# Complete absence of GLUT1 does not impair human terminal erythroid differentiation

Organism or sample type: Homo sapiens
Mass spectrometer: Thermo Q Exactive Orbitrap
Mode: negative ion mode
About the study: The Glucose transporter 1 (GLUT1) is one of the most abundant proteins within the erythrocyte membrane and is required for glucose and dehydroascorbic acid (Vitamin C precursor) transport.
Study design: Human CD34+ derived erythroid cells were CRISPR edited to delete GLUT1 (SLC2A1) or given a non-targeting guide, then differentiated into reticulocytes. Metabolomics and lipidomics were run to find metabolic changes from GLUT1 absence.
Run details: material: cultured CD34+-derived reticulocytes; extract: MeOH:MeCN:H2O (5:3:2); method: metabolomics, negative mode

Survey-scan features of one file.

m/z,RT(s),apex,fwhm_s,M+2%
450.944,32,6.6e4,3,-
565.047,33,4.7e5,4,5
282.953,33,2.2e5,3,9
302.533,33,2.1e5,3,-
298.930,33,1.8e5,3,9
194.926,33,1.0e5,3,-
305.068,33,1.0e5,4,-
608.079,33,9.6e4,5,-
210.028,33,1.4e5,4,-
606.074,34,1.8e6,4,-
604.069,34,8.4e4,4,-
356.989,34,7.8e4,3,-
261.072,34,7.5e4,5,-
399.046,34,7.2e4,4,-
112.936,34,2.8e6,4,-
111.007,34,8.0e5,1,-
114.931,34,2.5e5,4,-
349.054,34,1.8e5,4,-
191.019,34,6.6e6,3,2
184.984,34,1.8e6,4,1
133.013,34,1.7e6,3,1
147.028,34,8.0e5,3,-
129.018,34,3.7e5,3,-
173.008,34,1.8e5,4,-
174.040,34,1.2e5,2,-
304.078,34,1.1e5,5,-
192.893,34,9.4e4,4,-
317.057,34,8.4e4,4,-
162.048,34,7.4e4,4,-
99.044,34,7.1e4,3,-
98.972,35,1.7e5,1,-
393.108,35,9.5e4,3,-
259.022,35,9.7e5,3,-
194.945,35,9.5e5,2,-
289.033,35,2.9e5,3,-
300.048,35,1.9e5,3,-
268.983,35,1.6e5,2,-
274.104,35,1.4e5,2,-
319.043,35,1.3e5,3,-
266.967,35,1.2e5,2,-
585.077,35,9.5e4,2,-
341.004,35,8.7e4,2,-
356.999,35,8.6e4,4,-
128.931,35,8.4e4,3,-
292.923,35,7.9e4,2,-
171.005,35,5.1e6,2,-
426.022,35,1.2e6,3,4
161.044,35,1.0e6,3,-
168.989,35,1.0e6,2,-
176.935,35,9.3e5,2,-
251.070,35,6.8e5,2,4
111.007,35,6.5e5,2,-
523.076,35,3.9e5,2,34
229.011,35,3.7e5,3,-
105.018,35,1.9e5,1,-
445.053,35,1.4e5,2,-
117.018,35,1.4e5,3,-
343.091,35,1.3e5,2,-
333.059,35,1.2e5,3,-
241.011,35,1.2e5,2,-
195.975,35,1.1e5,1,-
158.924,35,8.5e4,2,-
189.051,35,7.9e4,3,-
391.094,35,7.4e4,2,-
174.946,35,7.3e4,1,-
244.022,35,6.5e4,2,-
303.094,35,6.3e4,3,-
96.968,36,3.0e7,2,-
132.029,36,7.0e6,2,1
78.957,36,6.2e6,2,-
146.044,36,5.7e6,2,1
132.945,36,2.8e6,2,-
261.028,36,1.8e6,2,2
134.942,36,1.0e6,2,-
245.043,36,7.5e5,2,-
308.098,36,5.2e5,2,-
115.002,36,4.0e5,3,-
102.054,36,3.0e5,2,-
164.838,36,2.0e5,1,-
110.984,36,1.8e5,2,-
176.055,36,1.4e5,2,-
196.894,36,1.3e5,2,-
193.034,36,1.3e5,2,-
216.928,36,1.3e5,2,-
140.974,36,1.2e5,1,-
142.972,36,1.2e5,3,-
168.042,36,1.2e5,2,-
70.944,36,1.1e5,1,-
267.072,36,9.3e4,1,-
158.044,36,9.1e4,2,-
72.941,36,9.0e4,1,-
193.978,36,8.6e4,1,-
429.058,36,7.8e4,1,-
87.971,36,7.5e4,1,-
388.065,36,7.1e4,1,-
250.093,36,6.4e4,2,-
527.970,36,6.4e4,1,-
306.076,36,1.5e7,2,4
128.034,36,5.5e6,1,-
290.088,36,3.3e6,1,-
134.893,36,2.8e6,1,-
135.028,36,1.5e6,2,-
149.044,36,1.2e6,2,-
287.052,36,1.1e6,1,-
154.927,36,1.0e6,1,-
131.045,36,9.6e5,2,-
136.890,36,8.8e5,1,-
104.034,36,8.7e5,1,-
111.018,36,8.5e5,1,-
253.086,36,8.2e5,2,-
162.039,36,7.6e5,2,-
347.039,36,6.2e5,1,-
326.064,36,5.4e5,1,-
195.050,36,4.5e5,2,-
232.082,36,4.1e5,1,-
135.893,36,3.6e5,1,-
156.924,36,3.5e5,1,-
177.039,36,3.3e5,2,-
165.039,36,3.0e5,2,-
214.048,36,2.8e5,1,-
87.007,36,2.8e5,3,-
272.088,36,2.6e5,2,-
200.055,36,2.2e5,1,-
99.924,36,2.2e5,1,-
162.841,36,2.0e5,1,-
204.004,36,1.9e5,1,-
211.000,36,1.9e5,2,-
189.988,36,1.9e5,1,-
114.018,36,1.8e5,2,-
130.888,36,1.8e5,1,-
311.044,36,1.7e5,2,-
113.034,36,1.7e5,2,-
187.041,36,1.7e5,2,-
304.061,36,1.6e5,1,-
128.891,36,1.6e5,1,-
124.990,36,1.2e5,1,-
136.916,36,1.2e5,2,-
137.890,36,1.1e5,1,-
236.077,36,1.1e5,1,-
243.062,36,1.0e5,1,-
334.125,36,1.0e5,1,-
125.034,36,9.7e4,2,-
424.139,36,9.2e4,1,-
288.066,36,9.1e4,2,-
318.076,36,8.7e4,1,-
75.007,36,8.5e4,2,-
204.087,36,8.3e4,1,-
273.052,36,6.5e4,1,-
190.071,36,6.4e4,2,-
200.931,36,6.3e4,2,-
92.926,36,8.6e6,1,-
145.060,36,7.8e6,2,-
94.923,36,5.9e6,1,-
89.023,36,4.8e6,3,1
328.058,36,1.4e6,1,-
127.050,36,1.2e6,2,-
150.885,36,1.0e6,1,-
152.882,36,9.8e5,1,-
108.900,36,5.1e5,1,-
110.897,36,3.8e5,1,-
116.927,36,2.4e5,2,-
377.085,36,2.0e5,2,-
109.039,36,9.6e4,2,-
189.004,36,7.9e4,1,-
468.129,36,7.8e4,1,-
379.082,36,6.2e4,1,-
215.032,37,1.4e7,2,33
102.955,37,1.1e6,2,-
203.020,37,1.1e6,1,33
74.023,37,6.4e5,3,-
116.971,37,6.1e5,2,-
353.008,37,3.9e5,1,-
104.952,37,3.9e5,2,-
79.956,37,3.3e5,2,-
355.005,37,2.5e5,1,-
344.032,37,2.3e5,1,-
368.982,37,1.8e5,1,-
412.964,37,1.8e5,1,-
146.982,37,1.7e5,1,-
486.896,37,1.5e5,1,-
322.069,37,1.5e5,1,-
428.938,37,1.5e5,1,-
370.979,37,1.3e5,1,-
394.128,37,1.3e5,2,-
426.941,37,1.3e5,1,-
161.993,37,1.1e5,1,-
79.954,37,9.5e4,2,-
275.054,37,9.1e4,2,-
218.994,37,9.0e4,1,-
164.956,37,6.8e4,2,-
295.050,37,4.5e6,2,36
311.024,37,1.0e6,2,49
349.105,37,3.1e5,1,-
405.142,37,2.6e5,1,-
363.037,37,2.5e5,1,-
555.130,37,1.8e5,1,-
157.010,37,1.5e5,2,-
217.047,37,1.5e5,2,-
571.104,37,1.5e5,2,-
176.008,37,1.2e5,1,-
